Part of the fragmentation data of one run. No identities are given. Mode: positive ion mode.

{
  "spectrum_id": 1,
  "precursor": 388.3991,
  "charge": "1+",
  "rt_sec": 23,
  "mz": [388.3969, 327.1934, 249.0053, 242.9413, 206.9294, 123.0428, 91.0539],
  "height": [100, 28, 26, 27, 31, 30, 32]
}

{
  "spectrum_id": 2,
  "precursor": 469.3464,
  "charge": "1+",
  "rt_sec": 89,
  "mz": [452.3251, 434.3219, 433.3128, 416.3088, 415.3063, 341.2787, 227.1426, 211.0957, 209.1300, 158.0802],
  "height": [12, 66, 18, 100, 31, 41, 15, 10, 14, 14]
}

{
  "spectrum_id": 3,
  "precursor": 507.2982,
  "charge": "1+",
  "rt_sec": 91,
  "mz": [489.2597, 405.2120, 251.1644, 123.0393],
  "height": [40, 26, 35, 100]
}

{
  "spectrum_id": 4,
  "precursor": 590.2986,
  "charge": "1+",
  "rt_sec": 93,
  "mz": [548.2107, 531.2755, 530.2698, 517.2156, 416.3113, 286.1693, 230.1982, 142.0984, 121.0514],
  "height": [5, 27, 100, 10, 12, 16, 7, 15, 10]
}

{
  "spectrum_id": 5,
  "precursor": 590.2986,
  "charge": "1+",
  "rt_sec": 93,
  "mz": [530.2666, 512.2550, 508.2960, 453.9128, 432.9680, 341.2737, 305.1321, 255.1202, 121.0980, 102.0537],
  "height": [100, 5, 9, 24, 29, 12, 45, 13, 9, 25]
}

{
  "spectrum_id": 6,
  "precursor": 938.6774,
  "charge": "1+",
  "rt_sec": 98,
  "mz": [470.3412, 452.3302, 434.3207, 416.3101, 415.3013, 341.2758],
  "height": [29, 27, 100, 33, 11, 6]
}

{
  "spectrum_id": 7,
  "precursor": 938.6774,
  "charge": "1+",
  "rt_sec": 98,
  "mz": [898.0305, 470.3415, 469.3338, 452.3307, 452.0179, 434.3197, 416.3083, 415.3031],
  "height": [4, 100, 5, 55, 5, 46, 20, 5]
}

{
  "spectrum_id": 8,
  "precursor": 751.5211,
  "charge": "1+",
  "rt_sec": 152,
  "mz": [648.9041, 620.9404, 576.3016, 441.2767, 376.2586, 198.1223, 174.1209, 95.0866],
  "height": [9, 5, 7, 6, 100, 7, 16, 23]
}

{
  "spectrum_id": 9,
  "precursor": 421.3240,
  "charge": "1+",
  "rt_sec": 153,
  "mz": [377.0063, 376.2595, 256.9701, 203.1093, 145.0655, 138.0990, 99.0787],
  "height": [5, 100, 17, 12, 31, 21, 9]
}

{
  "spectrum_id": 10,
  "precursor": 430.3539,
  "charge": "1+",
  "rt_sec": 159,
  "mz": [359.2881, 358.1561, 217.1880, 197.1298, 191.1040, 176.1496, 127.1103, 122.1083, 110.1034, 73.0656],
  "height": [100, 9, 7, 8, 8, 13, 8, 7, 12, 6]
}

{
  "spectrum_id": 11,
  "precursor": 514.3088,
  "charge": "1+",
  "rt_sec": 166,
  "mz": [399.1966, 369.1653, 119.0855, 71.0508],
  "height": [87, 54, 100, 45]
}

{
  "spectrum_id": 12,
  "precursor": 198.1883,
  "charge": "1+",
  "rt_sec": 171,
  "mz": [198.1860, 156.9177, 156.8902, 111.0792, 86.0598],
  "height": [100, 5, 42, 19, 57]
}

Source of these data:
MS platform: 6560 Q-TOF LC/MS
Study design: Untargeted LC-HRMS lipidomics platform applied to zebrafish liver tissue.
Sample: run type: pooled QC
Dataset: Lipidomics of zebrafish liver tissues
Keywords: lipidomics
Repository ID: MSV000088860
